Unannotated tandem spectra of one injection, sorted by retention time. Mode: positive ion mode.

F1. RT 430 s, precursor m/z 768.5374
751.4243:33 722.3149:11 709.7546:10 693.3774:15 687.4643:10 682.8690:10 670.5701:76 636.5425:16 627.5215:13 601.7291:15 505.4941:34 485.3219:26 465.3142:36 425.3610:12 393.4282:100 376.4366:11 310.3160:11 209.1341:12

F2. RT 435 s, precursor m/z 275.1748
258.2356:11 257.1480:62 247.1736:30 245.0643:7 233.0052:13 229.1282:7 228.0277:13 227.1663:15 219.1075:100 217.1440:19 215.2181:19 200.1284:20 191.2147:6 189.0389:23 153.1855:7 149.0646:19 137.0581:7 134.9752:11

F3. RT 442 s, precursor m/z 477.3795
460.3078:3 459.3821:8 378.3192:24 377.2692:15 376.2853:53 102.0434:100

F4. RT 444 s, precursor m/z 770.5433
753.5691:29 752.6288:31 703.5797:31 683.9944:29 669.8453:37 639.5709:30 631.4110:25 585.6914:44 563.8522:26 515.2775:38 505.9171:34 487.0797:60 485.3103:100 466.4203:59 465.4796:80 395.3066:60 394.2372:51 353.2624:22

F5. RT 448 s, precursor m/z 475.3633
475.3624:11 376.2594:100 100.1118:52

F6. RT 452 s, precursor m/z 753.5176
378.2780:51 377.2784:100 376.2587:54

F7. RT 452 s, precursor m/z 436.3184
378.2652:27 377.2622:100 376.2609:18 174.8387:6 163.8569:5 128.9535:10 122.9369:6 101.9955:5 98.9830:8

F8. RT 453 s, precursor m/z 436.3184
427.8258:5 419.3966:17 418.3835:33 405.2892:4 404.2607:4 400.1524:5 393.3679:5 391.3075:10 379.2814:6 378.2548:31 377.2868:100 376.3449:35 373.3229:4 352.2760:4 351.2043:4 337.2342:8 323.9853:4 255.1730:4

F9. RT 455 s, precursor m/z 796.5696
779.5627:48 778.5067:53 765.2792:54 752.7639:72 751.8835:66 698.8455:80 691.4338:52 621.4506:35 597.6806:35 589.8887:61 513.3372:74 512.1801:81 484.3201:37 465.4745:52 440.2125:62 399.3322:62 361.3583:100 338.2567:40

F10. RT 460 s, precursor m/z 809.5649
799.9355:21 765.1981:35 712.7413:27 700.7562:33 682.1287:23 681.3433:47 624.9075:75 621.7571:27 613.2379:26 608.4196:20 605.6969:24 466.1702:26 446.6874:35 437.4162:28 434.2639:100 433.2582:28 377.2936:27 309.2911:33

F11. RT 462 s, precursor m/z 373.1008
357.2872:47 356.2001:61 355.2531:100 327.3187:26 317.3716:23 313.2546:66 310.3744:9 293.0608:8 288.0990:12 285.2368:14 276.2029:9 263.2633:14 253.1690:11 245.3000:22 225.1322:11 216.0041:8 205.1646:11 136.9696:10

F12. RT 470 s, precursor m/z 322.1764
305.2259:50 304.1661:100 290.1861:12 280.2862:24 277.9592:9 277.2464:12 266.1465:18 264.1917:12 259.2726:7 250.2734:9 249.0846:6 244.2367:8 238.2308:14 237.1776:9 222.1553:13 196.1949:6 172.1162:16 140.1038:15

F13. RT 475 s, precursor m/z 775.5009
400.2479:52 399.2448:100 398.2412:56

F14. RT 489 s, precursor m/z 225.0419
211.0204:13 209.0434:93 208.0578:11 207.2271:100 197.1184:7 189.1349:29 183.1649:12 182.1997:7 168.8506:11 166.9606:20 161.1788:9 155.1576:8 151.1820:11 149.1356:17 147.1526:14 125.0676:8 113.0562:10 99.0105:6

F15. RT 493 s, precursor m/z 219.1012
210.1236:14 201.1141:98 192.1718:100 191.2401:27 177.1062:28 175.1328:23 164.1447:4 163.1142:11 161.1430:21 159.1641:10 149.0761:12 145.1764:16 140.9458:7 135.1292:26 123.0916:5 96.9877:5 95.0342:6 85.0330:7

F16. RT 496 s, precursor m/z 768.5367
751.7044:39 750.7745:8 736.4247:8 732.0947:12 683.2346:6 673.2888:25 670.6370:22 485.2997:14 484.1617:5 465.5550:9 422.1967:14 394.1698:4 393.4263:60 392.2712:31 376.4245:100 354.8205:5

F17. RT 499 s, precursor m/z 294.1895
277.2010:54 276.1877:67 258.1762:8 252.9765:4 252.2668:10 249.1666:9 222.0928:5 221.1787:20 217.1992:4 211.9831:9 211.1190:50 210.0714:100 209.1964:27 192.0862:5 178.2121:8 171.1153:4 156.1040:10 153.1721:5

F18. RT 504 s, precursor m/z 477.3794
460.3124:15 459.4617:11 445.3151:4 442.3210:3 421.3271:7 420.3964:4 419.3172:3 417.1793:3 393.1591:5 378.4136:23 377.4529:27 376.2630:53 361.0641:4 250.2590:3 102.0534:100

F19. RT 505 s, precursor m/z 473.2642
456.2147:100 455.4012:37 430.9240:8 429.2158:23 428.2383:23 419.2854:8 417.3255:25 414.9859:29 399.3539:36 388.2110:13 374.2997:22 370.6537:9 357.3389:18 328.1732:7 314.3410:10 283.2222:8 257.2778:8 181.0973:10

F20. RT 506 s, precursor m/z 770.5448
752.6733:100 735.7180:28 726.3179:44 713.2260:26 712.0035:48 683.6693:28 673.3160:56 672.6780:65 622.7318:44 584.6913:42 563.5519:69 525.4723:28 487.3723:45 486.4377:93 485.2905:59 466.4111:27 465.2274:64 464.3357:33

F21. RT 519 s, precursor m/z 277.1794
277.1780:85 259.1688:27 249.2214:10 221.1171:40 217.1582:35 215.1430:19 203.0692:5 201.1274:5 189.1271:17 177.0905:6 155.1063:7 149.0596:100 137.0960:21 135.0803:17 121.0289:5 109.1009:71 95.0852:7 93.0695:14

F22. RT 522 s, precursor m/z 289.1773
272.0997:8 271.1664:100 261.2886:12 247.1314:9 243.1208:7 233.1441:6 229.2335:11 228.2604:5 227.2566:13 217.1541:5 201.1719:13 189.0979:7 167.0952:11 163.1345:6 135.0341:6 107.1447:12 106.0438:38 88.0947:5

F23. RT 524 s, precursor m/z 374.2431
364.7420:12 357.2927:51 356.3575:100 339.3793:8 330.9008:8 328.3686:13 318.3270:12 316.2026:13 311.3395:11 302.3600:8 289.2145:26 276.2561:12 252.3097:16 221.2168:8 198.0996:17 193.0176:10 163.0842:10 140.1201:9

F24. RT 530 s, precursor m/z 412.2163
395.4532:100 393.7081:18 387.2344:18 380.0910:13 373.2098:9 369.2680:9 352.4200:8 351.3504:12 338.2676:12 330.1738:10 329.1475:35 328.2678:43 311.2258:27 310.2932:10 301.2540:13 296.3370:9 289.3081:19 207.1515:9

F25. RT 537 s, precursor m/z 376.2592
359.2534:18 358.2888:97 302.2906:39 294.1786:12 293.1961:100 292.3124:8 209.1289:10

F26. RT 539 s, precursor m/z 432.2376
400.2824:8 387.1943:9 325.8292:6 324.3300:5 308.0947:5 283.1497:5 280.8528:5 210.9501:36 208.9536:23 192.8309:5 128.9534:7 98.9838:100 97.0723:5

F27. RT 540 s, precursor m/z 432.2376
415.3509:100 414.3841:26 388.1648:9 387.2672:26 375.2978:7 374.3396:8 373.3944:6 372.2923:7 347.0993:15 344.1172:7 323.0023:32 322.0659:10 321.0093:47 320.3548:8 318.9713:6 252.2519:5 247.3032:7 131.0637:6

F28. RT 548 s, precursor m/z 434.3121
417.2522:45 416.2380:100 399.2983:17 398.6983:18 390.3272:45 377.3971:17 376.2485:71 371.2171:17 350.2076:20 324.9150:28 322.9202:86 321.8987:16 320.9762:29 311.2644:16 270.0693:21 245.2031:17 219.2166:12 206.0787:13

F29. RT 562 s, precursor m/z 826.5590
728.6121:3 725.6000:28 641.6915:11 627.6411:100 605.6882:4 221.9736:12

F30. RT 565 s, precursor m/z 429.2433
412.2179:100 402.4730:3 359.0281:20 342.1988:3 341.0180:27 318.9219:5 208.9528:21 149.0450:6 128.9526:5 98.9840:40

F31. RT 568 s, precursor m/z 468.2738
451.4891:71 450.5271:100 447.9811:31 433.5243:25 425.9384:23 423.4343:29 422.4681:19 410.4142:38 408.2245:40 383.0604:21 324.2749:15 295.1790:15 294.2070:20 275.3260:17 263.0519:25 255.0154:29 238.2075:16 215.9351:21

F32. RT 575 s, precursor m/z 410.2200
393.3095:100 392.1920:92 383.1852:10 375.2927:48 366.4269:11 364.2590:9 357.9948:9 357.3205:35 352.2849:10 350.1770:25 347.2840:15 336.2007:16 334.3719:12 327.1833:13 310.2310:9 309.0922:13 204.9629:8 139.0593:12

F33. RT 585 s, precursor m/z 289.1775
289.1772:100 271.2044:2 271.1689:4 252.8501:1 243.1750:2 229.1606:2 228.2035:7 227.1996:3 216.0157:2 189.1861:1 171.1125:5 164.9210:1 149.0952:2 149.0596:11 135.0791:2 121.1002:2 107.0894:3 106.0862:14

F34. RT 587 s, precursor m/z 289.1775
272.0916:12 271.1756:100 261.2963:17 253.2210:8 245.2717:8 243.3000:17 233.2068:11 230.2011:6 205.1057:11 189.1983:8 171.1701:13 167.0102:8 165.1233:5 159.1895:8 149.0769:11 123.0323:8 107.1270:17 106.1097:25

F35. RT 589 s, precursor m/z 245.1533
228.1042:12 227.1826:100 217.1388:17 203.2338:29 201.0493:15 199.1640:18 189.1277:22 187.1263:27 175.1707:41 171.0169:36 160.8735:21 149.0178:34 138.0148:15 127.0015:25 122.9294:13 109.0219:15 105.0173:23 95.0879:13

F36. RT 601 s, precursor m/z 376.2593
360.3991:8 359.3144:38 358.2919:84 331.3596:36 316.3506:7 313.2959:7 306.2905:7 303.3383:5 294.3395:16 293.3034:100 292.2693:10 275.1915:9 254.1758:5 209.2134:11 122.9674:5

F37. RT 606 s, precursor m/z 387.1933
368.2411:5 337.3056:5 331.1304:100 325.9591:5 287.0079:6 275.0658:6 271.8509:6 269.7023:6 175.0157:13 128.9539:6 122.9447:5

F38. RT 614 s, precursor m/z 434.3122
417.4313:13 412.6991:14 392.3842:47 389.2125:38 376.4023:74 375.3293:15 370.2746:16 350.2780:100 349.0888:18 333.3497:11 325.0216:18 324.0297:13 323.0637:44 321.9779:20 321.0051:27 306.2999:11 210.9703:21 169.2207:11

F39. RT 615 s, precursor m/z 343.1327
325.3393:10 298.1360:3 297.2784:4 287.2917:6 285.2438:4 283.1928:17 249.1542:5 223.0687:100 221.1074:55 104.9619:45

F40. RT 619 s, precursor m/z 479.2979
462.4016:11 461.4512:28 460.7896:5 439.8734:6 434.4727:10 433.7455:8 421.2762:5 419.2194:6 418.4886:6 417.3584:5 405.3607:4 402.3673:5 395.2137:6 394.2200:8 392.3143:100 337.2981:4 309.3305:5 293.3156:6

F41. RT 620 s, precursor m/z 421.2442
376.2336:67 375.3045:8 337.1616:15 319.1885:100

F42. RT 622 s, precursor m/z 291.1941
274.1393:19 273.1079:100 245.2636:16 235.2046:12 233.1175:12 229.1886:9 217.0724:8 207.1959:29 205.1652:7 203.1723:7 190.2408:19 181.2184:7 177.1596:14 169.0656:13 163.1499:11 151.0752:19 149.0809:7 137.0775:8

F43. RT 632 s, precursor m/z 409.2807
392.3343:44 391.2339:100 375.3034:6 374.3376:16 373.2715:16 368.3417:5 353.2790:5 349.1922:20 347.0581:6 345.4209:5 335.2404:7 311.2627:8 307.1388:8 291.2188:5 281.1773:10 279.2242:7 268.9806:8 251.2133:6

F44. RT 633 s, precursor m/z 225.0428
211.0071:5 209.0419:25 208.0449:8 207.1644:100 193.2010:4 181.0959:6 179.1649:18 167.1369:7 165.1081:6 151.0397:11 149.1243:4 137.1179:13 123.0238:13 105.0352:14 97.1021:8

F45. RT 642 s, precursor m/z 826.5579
739.6130:4 728.8077:4 725.6414:25 641.6569:7 627.6166:100 605.6695:4 542.2531:3 221.9487:16

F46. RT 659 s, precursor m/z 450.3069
433.3315:36 432.3571:38 408.3291:16 406.1321:17 404.3512:7 392.3761:100 391.4233:15 390.0192:24 387.3035:9 383.2959:10 376.4281:14 375.2224:12 365.1581:7 355.2405:8 349.2507:10 265.0829:13 261.2560:15 228.2443:9

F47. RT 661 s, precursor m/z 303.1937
303.1938:100 285.1846:6 281.2029:3 276.1791:4 257.2168:2 257.1920:6 229.1250:3 187.1090:3 149.0595:13 136.0754:5 135.0809:5 99.9375:3

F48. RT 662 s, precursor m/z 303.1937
285.1697:100 267.2754:7 259.1204:5 257.3192:18 247.2333:15 244.0968:4 233.1788:7 229.2509:7 215.1952:7 201.2229:4 181.1800:16 165.2014:3 149.1109:15 135.1072:8 113.1349:4

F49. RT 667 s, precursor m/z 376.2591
367.4458:12 359.4123:28 358.3798:100 341.2847:11 332.3631:7 330.3459:6 319.2370:14 318.3564:17 312.9972:9 306.2830:20 302.2544:31 293.3470:57 292.3244:27 291.2037:10 275.2399:8 274.1971:11 210.0988:15 209.1742:12

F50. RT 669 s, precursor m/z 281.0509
264.1590:3 263.1736:100 253.2278:4 249.2552:3 245.2324:17 239.1995:6 235.2817:9 225.1877:7 221.1399:11 219.2585:4 207.1859:5 181.1595:4 169.0815:4 167.1434:3 151.1462:4 123.1346:7 83.0943:3

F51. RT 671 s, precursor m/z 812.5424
725.6625:38 714.5882:17 628.1851:6 627.5785:100 605.5818:29 207.8824:31

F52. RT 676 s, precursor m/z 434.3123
417.3403:59 416.4391:100 391.2125:11 390.1667:26 388.2790:22 376.4095:43 371.2711:19 367.2831:16 350.2607:37 349.1108:14 324.9802:26 323.0504:84 322.0803:17 321.0704:59 305.2216:11 287.0926:13 211.0037:15 164.9222:15

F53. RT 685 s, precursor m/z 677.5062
645.6060:9 643.6725:15 630.7046:16 601.5412:3 572.6810:18 566.4910:3 565.4532:53 564.5801:5 556.7007:5 539.1430:8 538.4288:100 475.5376:3 474.5531:32 426.3205:5 362.2905:4

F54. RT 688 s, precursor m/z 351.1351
333.3128:100 325.1801:11 323.3142:8 315.2657:23 309.0302:11 305.2514:17 295.2530:13 293.1443:31 291.2723:31 276.3434:11 239.1591:13 229.1535:17 221.2654:8 219.2311:13 173.1666:10 171.1693:7 167.1897:9 123.0289:8

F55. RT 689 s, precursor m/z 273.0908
259.2825:7 255.9673:14 255.2622:100 245.2050:48 241.2266:17 238.2942:15 237.2761:9 217.2110:67 215.1920:64 213.1292:29 201.1821:7 177.1914:7 163.1127:21 135.1614:25 128.9826:10 125.1618:9 121.1449:11 88.0333:9

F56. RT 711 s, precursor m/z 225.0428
211.0676:9 209.0060:21 207.9423:11 207.1911:100 197.1928:14 193.0899:6 189.2221:19 183.0157:10 179.1747:40 168.1428:5 167.1066:6 153.1832:5 147.1118:13 137.0755:12 123.0963:21 113.1300:6 105.0888:40 95.1177:10

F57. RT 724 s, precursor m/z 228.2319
212.1435:9 211.1377:28 210.1437:100 201.2289:8 198.1521:8 193.8592:11 193.1656:8 187.0272:8 184.0178:10 182.2055:17 171.0855:5 170.1376:20 152.0969:4 140.9396:4 128.0260:8 102.1092:5 100.0591:4 86.1015:5

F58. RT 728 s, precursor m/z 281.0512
263.2400:100 253.2690:4 245.2993:29 225.2151:8 223.2208:5 221.2088:7 207.1017:6 187.1172:4 169.0963:6 161.0921:3 149.1617:4 135.1558:4 125.1117:4 123.0910:10 109.0926:3 104.9774:4

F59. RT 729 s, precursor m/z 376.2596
359.3667:43 358.3554:94 353.9095:6 341.3371:11 319.3205:11 306.2261:23 304.2944:9 302.2413:22 294.0515:8 293.2451:33 292.3183:100 289.1265:12 255.2566:7 233.1904:6 217.0370:6 206.0391:6 179.0148:7 97.0631:9

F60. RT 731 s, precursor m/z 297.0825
281.1078:93 279.2538:100 269.3111:4 265.2500:5 261.2595:9 255.1786:7 251.3176:12 239.1459:5 237.2401:3 233.2921:4 224.0372:5 223.1786:7 219.1366:11 193.1486:9 140.1203:9 135.0919:5 127.0805:8 113.0491:6

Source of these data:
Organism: Homo sapiens
Acquired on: LTQ Orbitrap Velos
Preparation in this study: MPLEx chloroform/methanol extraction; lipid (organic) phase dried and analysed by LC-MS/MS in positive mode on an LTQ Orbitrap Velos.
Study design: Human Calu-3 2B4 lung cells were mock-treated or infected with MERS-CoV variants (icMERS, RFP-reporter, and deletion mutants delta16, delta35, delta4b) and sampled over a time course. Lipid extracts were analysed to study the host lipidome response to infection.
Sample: method: lipidomics, positive mode; treatment: MERS-CoV delta4b mutant infection; material: Calu-3 2B4 cells; time: 0 hours
Title: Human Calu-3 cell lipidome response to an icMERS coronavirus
